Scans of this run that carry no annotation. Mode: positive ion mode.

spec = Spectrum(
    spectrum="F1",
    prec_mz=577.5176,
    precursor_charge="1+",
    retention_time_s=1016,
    msms={123.117: 4, 135.144: 8, 137.168: 5, 149.031: 5, 151.151: 3, 163.211: 3, 165.200: 3, 219.165: 4, 237.168: 16, 239.183: 25, 247.185: 11, 265.218: 52, 266.287: 5, 267.308: 8, 293.232: 3, 321.331: 8, 503.538: 9, 577.509: 100}
)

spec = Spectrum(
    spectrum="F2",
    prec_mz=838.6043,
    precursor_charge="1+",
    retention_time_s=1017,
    msms={146.982: 66, 160.199: 5, 184.073: 21, 190.797: 5, 239.146: 7, 255.723: 5, 264.277: 6, 343.133: 5, 363.391: 5, 518.141: 5, 548.474: 23, 555.225: 5, 569.453: 14, 570.458: 100, 694.450: 56, 753.523: 40}
)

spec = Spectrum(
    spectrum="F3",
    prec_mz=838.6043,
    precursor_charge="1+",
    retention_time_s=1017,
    msms={653.720: 15, 752.719: 4, 753.610: 100, 779.878: 5, 780.738: 20}
)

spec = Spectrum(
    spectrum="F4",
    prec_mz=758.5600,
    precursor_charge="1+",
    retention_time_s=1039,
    msms={184.075: 100, 185.101: 28, 186.077: 12}
)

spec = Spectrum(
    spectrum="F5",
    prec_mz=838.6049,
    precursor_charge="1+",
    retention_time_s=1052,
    msms={653.680: 77, 778.726: 12, 780.588: 100, 781.320: 3}
)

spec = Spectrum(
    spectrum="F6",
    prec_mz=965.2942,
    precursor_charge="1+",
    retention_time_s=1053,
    msms={309.222: 34, 683.335: 18, 733.168: 20, 781.756: 20, 792.775: 35, 800.360: 17, 802.730: 40, 803.634: 100, 828.666: 25, 832.786: 19, 833.707: 22, 877.005: 21, 879.623: 66, 880.687: 91, 883.376: 24, 905.622: 23, 907.639: 79, 946.882: 51}
)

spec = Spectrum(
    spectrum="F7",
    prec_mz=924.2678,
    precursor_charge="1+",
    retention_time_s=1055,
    msms={149.045: 14, 184.074: 8, 216.872: 7, 223.063: 11, 225.043: 14, 266.998: 11, 281.051: 21, 285.010: 34, 299.061: 26, 335.865: 6, 341.017: 44, 355.070: 100, 359.028: 27, 372.198: 6, 415.033: 7, 540.199: 6, 738.126: 6, 800.710: 7}
)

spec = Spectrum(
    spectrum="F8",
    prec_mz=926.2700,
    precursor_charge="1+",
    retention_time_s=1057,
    msms={341.173: 7, 355.059: 30, 356.038: 22, 357.099: 32, 371.206: 10, 372.217: 11, 373.195: 17, 429.089: 54, 430.241: 33, 431.219: 34, 445.223: 13, 447.201: 16, 505.182: 10, 867.601: 10, 868.611: 10, 889.494: 8, 890.451: 16, 891.279: 100}
)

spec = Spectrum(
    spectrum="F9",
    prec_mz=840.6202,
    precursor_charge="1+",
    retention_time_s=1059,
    msms={599.604: 5, 654.805: 4, 655.580: 30, 781.531: 12, 782.641: 100}
)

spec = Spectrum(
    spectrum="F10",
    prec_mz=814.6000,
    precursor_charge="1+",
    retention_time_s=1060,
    msms={627.618: 12, 628.633: 20, 629.588: 100, 673.547: 12, 756.552: 41}
)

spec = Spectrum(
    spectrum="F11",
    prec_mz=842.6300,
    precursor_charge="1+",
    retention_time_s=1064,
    msms={464.315: 3, 600.104: 4, 657.409: 4, 680.582: 4, 771.658: 7, 778.650: 3, 782.710: 3, 783.661: 14, 784.675: 100, 804.563: 76, 805.632: 16, 825.554: 5}
)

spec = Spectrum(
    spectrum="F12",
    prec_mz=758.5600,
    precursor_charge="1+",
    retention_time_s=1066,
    msms={184.072: 100, 185.054: 31, 186.096: 10}
)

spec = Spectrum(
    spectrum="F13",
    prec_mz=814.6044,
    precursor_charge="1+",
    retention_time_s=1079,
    msms={95.085: 4, 109.101: 3, 117.070: 3, 119.085: 4, 131.086: 3, 133.101: 3, 184.073: 100, 203.180: 5, 341.305: 13, 342.308: 15, 343.311: 5, 627.544: 4, 629.544: 29, 673.518: 13}
)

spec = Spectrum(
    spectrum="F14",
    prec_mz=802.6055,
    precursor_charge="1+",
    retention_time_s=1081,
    msms={146.983: 14, 155.173: 5, 179.801: 7, 184.073: 100, 294.700: 6, 310.229: 7, 359.057: 7, 361.838: 7, 363.938: 7, 564.450: 7, 609.934: 7, 619.469: 27}
)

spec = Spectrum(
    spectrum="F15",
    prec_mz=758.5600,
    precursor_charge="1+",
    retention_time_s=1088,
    msms={184.078: 100, 185.072: 28, 186.145: 11}
)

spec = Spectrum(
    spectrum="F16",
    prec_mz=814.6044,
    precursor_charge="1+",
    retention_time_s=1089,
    msms={627.526: 9, 628.580: 14, 629.540: 100, 755.609: 6, 756.540: 69}
)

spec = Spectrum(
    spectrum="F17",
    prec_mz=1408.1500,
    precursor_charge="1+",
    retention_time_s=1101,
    msms={703.653: 94, 704.621: 100, 705.592: 22, 717.627: 4, 718.717: 4, 886.064: 6, 886.719: 55, 887.695: 83, 888.673: 20}
)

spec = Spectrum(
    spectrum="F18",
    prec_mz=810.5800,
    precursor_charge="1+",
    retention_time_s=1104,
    msms={125.000: 4, 184.073: 100, 185.077: 28, 186.078: 19}
)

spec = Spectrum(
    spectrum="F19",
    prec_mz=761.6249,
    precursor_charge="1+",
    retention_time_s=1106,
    msms={184.104: 100, 185.010: 6, 445.531: 7, 502.325: 9, 519.551: 12, 523.321: 6, 551.426: 5, 579.565: 8, 594.685: 6, 604.738: 6, 621.541: 7, 634.228: 10, 670.236: 11, 682.704: 10, 700.705: 10, 702.972: 8, 703.653: 76, 743.776: 94}
)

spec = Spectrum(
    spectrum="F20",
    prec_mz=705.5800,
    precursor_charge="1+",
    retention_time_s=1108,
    msms={125.000: 4, 184.073: 100, 185.077: 27, 186.077: 10}
)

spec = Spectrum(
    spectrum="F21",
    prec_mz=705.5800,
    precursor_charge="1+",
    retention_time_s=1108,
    msms={184.021: 100, 185.039: 34, 186.030: 14, 687.540: 13}
)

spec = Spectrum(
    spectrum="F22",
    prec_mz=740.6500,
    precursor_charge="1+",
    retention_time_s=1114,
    msms={183.991: 100, 185.015: 27, 186.011: 9, 710.765: 5, 722.634: 13}
)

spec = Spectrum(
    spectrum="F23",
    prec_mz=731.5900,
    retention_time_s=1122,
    msms={184.073: 100, 185.077: 27, 186.077: 11}
)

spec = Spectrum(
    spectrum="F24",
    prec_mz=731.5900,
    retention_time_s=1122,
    msms={184.094: 100, 185.074: 24, 186.135: 9, 713.686: 17}
)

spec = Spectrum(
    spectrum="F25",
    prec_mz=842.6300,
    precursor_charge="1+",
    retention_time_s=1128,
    msms={655.992: 4, 657.659: 7, 782.871: 3, 783.823: 16, 784.694: 100, 804.647: 12, 805.522: 4}
)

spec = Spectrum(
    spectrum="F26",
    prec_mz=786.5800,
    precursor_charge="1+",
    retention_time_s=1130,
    msms={125.000: 5, 184.073: 100, 185.077: 42, 186.078: 38, 187.081: 9}
)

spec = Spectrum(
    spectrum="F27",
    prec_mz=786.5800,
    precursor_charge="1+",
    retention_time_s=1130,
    msms={184.082: 100, 185.098: 43, 186.078: 37, 187.080: 11, 645.553: 13, 743.512: 15}
)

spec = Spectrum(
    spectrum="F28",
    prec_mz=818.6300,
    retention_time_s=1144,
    msms={184.123: 15, 677.415: 6, 759.577: 16, 760.558: 100, 780.560: 5}
)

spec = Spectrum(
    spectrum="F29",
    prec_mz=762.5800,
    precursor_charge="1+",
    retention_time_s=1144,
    msms={125.000: 4, 184.073: 100, 185.077: 45, 186.078: 47, 187.081: 10}
)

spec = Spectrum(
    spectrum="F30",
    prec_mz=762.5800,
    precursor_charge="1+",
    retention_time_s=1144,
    msms={184.113: 100, 185.113: 51, 186.093: 54, 187.039: 15}
)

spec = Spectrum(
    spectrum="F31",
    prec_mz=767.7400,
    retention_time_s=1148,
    msms={185.090: 58, 353.343: 27, 503.500: 32, 599.395: 14, 626.609: 100, 689.385: 37, 707.553: 94, 708.641: 99, 732.196: 38, 750.561: 57}
)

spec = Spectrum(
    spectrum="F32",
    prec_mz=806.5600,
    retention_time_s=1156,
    msms={146.982: 51, 184.073: 20, 465.238: 3, 601.518: 28, 623.501: 100, 747.494: 55, 806.567: 35}
)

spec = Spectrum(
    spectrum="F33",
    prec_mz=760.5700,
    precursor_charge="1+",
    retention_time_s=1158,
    msms={184.028: 100, 185.040: 31, 186.057: 10}
)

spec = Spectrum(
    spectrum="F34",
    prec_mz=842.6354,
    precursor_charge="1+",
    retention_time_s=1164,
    msms={657.690: 9, 659.530: 16, 783.471: 100, 784.558: 100}
)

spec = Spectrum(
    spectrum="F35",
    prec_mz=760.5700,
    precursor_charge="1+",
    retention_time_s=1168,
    msms={184.009: 100, 185.013: 30, 186.048: 12}
)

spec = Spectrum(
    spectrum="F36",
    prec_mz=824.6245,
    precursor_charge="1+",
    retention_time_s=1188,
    msms={184.025: 5, 198.009: 6, 544.314: 27, 764.559: 6, 765.457: 30, 766.514: 100, 792.645: 4}
)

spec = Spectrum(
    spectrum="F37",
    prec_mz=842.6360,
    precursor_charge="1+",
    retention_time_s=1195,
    msms={458.353: 4, 657.730: 13, 701.607: 4, 783.704: 20, 784.647: 100, 810.814: 5}
)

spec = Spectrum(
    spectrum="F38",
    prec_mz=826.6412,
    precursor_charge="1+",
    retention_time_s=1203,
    msms={184.166: 8, 186.087: 4, 453.367: 5, 462.430: 5, 463.437: 4, 632.702: 3, 641.633: 8, 643.823: 6, 766.804: 11, 767.657: 48, 768.697: 100, 787.583: 3, 794.661: 5, 796.725: 4, 809.666: 4, 826.637: 58}
)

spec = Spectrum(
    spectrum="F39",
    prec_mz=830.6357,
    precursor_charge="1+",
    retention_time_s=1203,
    msms={106.052: 4, 145.116: 4, 146.982: 22, 175.992: 4, 184.073: 35, 255.954: 4, 269.096: 4, 380.125: 4, 392.119: 4, 445.263: 6, 608.950: 4, 646.554: 14, 647.561: 100, 654.341: 4, 733.524: 5, 735.514: 5, 771.555: 20}
)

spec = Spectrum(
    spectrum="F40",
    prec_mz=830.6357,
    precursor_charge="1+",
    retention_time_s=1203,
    msms={504.471: 5, 647.685: 11, 770.710: 10, 771.608: 100, 772.667: 49, 794.701: 3}
)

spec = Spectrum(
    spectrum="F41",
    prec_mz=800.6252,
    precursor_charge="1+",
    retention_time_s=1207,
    msms={184.057: 69, 185.080: 16, 186.014: 6, 416.286: 3, 520.322: 22, 676.598: 5, 741.491: 6, 742.521: 100, 768.426: 7, 770.810: 4, 782.655: 3}
)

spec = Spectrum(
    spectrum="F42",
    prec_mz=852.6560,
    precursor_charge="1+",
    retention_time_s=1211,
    msms={184.009: 4, 464.423: 6, 570.252: 4, 571.416: 5, 627.880: 6, 651.785: 6, 667.851: 7, 669.677: 3, 711.640: 8, 792.791: 13, 793.848: 22, 794.585: 100, 816.766: 4, 817.855: 6, 832.560: 12, 833.824: 9, 834.619: 8, 835.513: 7}
)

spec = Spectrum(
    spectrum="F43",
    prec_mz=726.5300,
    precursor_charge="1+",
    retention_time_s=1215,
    msms={361.297: 18, 362.305: 30, 363.304: 18, 364.273: 82, 365.262: 100, 366.262: 51, 585.536: 3, 707.567: 8, 708.577: 27}
)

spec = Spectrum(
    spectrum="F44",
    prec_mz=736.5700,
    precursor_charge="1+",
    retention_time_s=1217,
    msms={184.077: 100, 185.098: 29, 186.105: 10}
)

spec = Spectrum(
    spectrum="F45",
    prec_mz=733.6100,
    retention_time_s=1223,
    msms={184.073: 100, 185.077: 25, 186.078: 10}
)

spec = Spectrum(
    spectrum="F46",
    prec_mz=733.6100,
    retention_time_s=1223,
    msms={183.997: 100, 185.057: 25, 185.988: 8, 715.578: 18}
)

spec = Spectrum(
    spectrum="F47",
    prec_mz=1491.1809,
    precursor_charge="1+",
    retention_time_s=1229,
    msms={731.565: 50, 745.626: 4, 760.562: 74, 774.589: 10, 943.615: 100}
)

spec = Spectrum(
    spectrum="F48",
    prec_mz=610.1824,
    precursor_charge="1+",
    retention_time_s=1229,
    msms={147.066: 4, 149.045: 23, 167.055: 4, 221.084: 38, 225.043: 4, 239.095: 15, 266.999: 13, 281.051: 23, 285.010: 43, 299.062: 23, 326.965: 3, 344.976: 7, 355.070: 100, 400.985: 19, 415.036: 10, 418.995: 8}
)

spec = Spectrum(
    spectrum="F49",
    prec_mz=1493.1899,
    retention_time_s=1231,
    msms={731.614: 39, 732.635: 59, 733.607: 30, 746.723: 4, 760.573: 48, 761.564: 75, 762.542: 44, 774.596: 6, 775.638: 9, 776.688: 8, 943.651: 50, 944.665: 100, 945.644: 74}
)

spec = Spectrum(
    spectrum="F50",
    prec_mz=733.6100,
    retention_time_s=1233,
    msms={184.073: 100, 185.077: 26, 186.078: 12}
)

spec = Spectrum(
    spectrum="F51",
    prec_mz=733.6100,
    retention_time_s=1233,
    msms={184.025: 100, 185.015: 33, 186.007: 12, 715.606: 18}
)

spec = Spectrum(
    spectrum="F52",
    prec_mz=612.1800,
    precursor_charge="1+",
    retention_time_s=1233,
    msms={149.045: 28, 221.084: 37, 222.085: 10, 223.081: 10, 239.095: 14, 281.050: 12, 282.051: 6, 283.048: 13, 285.009: 26, 286.009: 11, 287.006: 21, 299.061: 16, 301.058: 13, 355.070: 57, 356.070: 37, 357.068: 100, 402.982: 19, 417.034: 14}
)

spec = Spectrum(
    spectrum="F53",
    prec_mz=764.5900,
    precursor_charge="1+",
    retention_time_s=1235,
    msms={125.000: 5, 184.073: 100, 185.077: 47, 186.078: 46, 187.081: 11}
)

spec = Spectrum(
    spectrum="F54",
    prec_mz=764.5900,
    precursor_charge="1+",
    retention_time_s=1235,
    msms={184.009: 100, 185.001: 42, 186.037: 54, 187.026: 14, 623.523: 6}
)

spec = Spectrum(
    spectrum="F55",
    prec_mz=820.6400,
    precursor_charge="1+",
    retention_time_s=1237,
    msms={184.060: 96, 637.550: 17, 761.518: 100, 762.630: 29, 782.650: 9}
)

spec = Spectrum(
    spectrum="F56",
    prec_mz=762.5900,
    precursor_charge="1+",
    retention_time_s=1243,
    msms={184.021: 100, 185.031: 28, 186.022: 11, 378.280: 7}
)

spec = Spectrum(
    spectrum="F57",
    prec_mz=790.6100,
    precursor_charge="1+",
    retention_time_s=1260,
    msms={125.000: 3, 184.073: 100, 185.077: 43, 186.078: 42, 187.081: 9}
)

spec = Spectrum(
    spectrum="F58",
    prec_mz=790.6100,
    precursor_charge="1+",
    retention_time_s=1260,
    msms={184.020: 100, 185.012: 51, 185.998: 45, 187.010: 8}
)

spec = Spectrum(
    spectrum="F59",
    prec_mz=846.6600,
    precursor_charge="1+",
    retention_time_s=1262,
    msms={184.073: 14, 787.634: 11, 788.587: 100, 808.546: 21, 809.588: 6}
)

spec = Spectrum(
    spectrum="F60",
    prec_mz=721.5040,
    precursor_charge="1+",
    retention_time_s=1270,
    msms={184.105: 100, 185.131: 24, 211.167: 4, 280.325: 39, 281.339: 7, 283.339: 8, 373.176: 6, 434.404: 11, 577.589: 6, 579.502: 20, 580.849: 24, 593.540: 8, 596.499: 40, 597.633: 20, 623.118: 5, 655.283: 16, 663.566: 31, 721.506: 21}
)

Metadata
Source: Homo sapiens
Mass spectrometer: LTQ Velos ETD
Run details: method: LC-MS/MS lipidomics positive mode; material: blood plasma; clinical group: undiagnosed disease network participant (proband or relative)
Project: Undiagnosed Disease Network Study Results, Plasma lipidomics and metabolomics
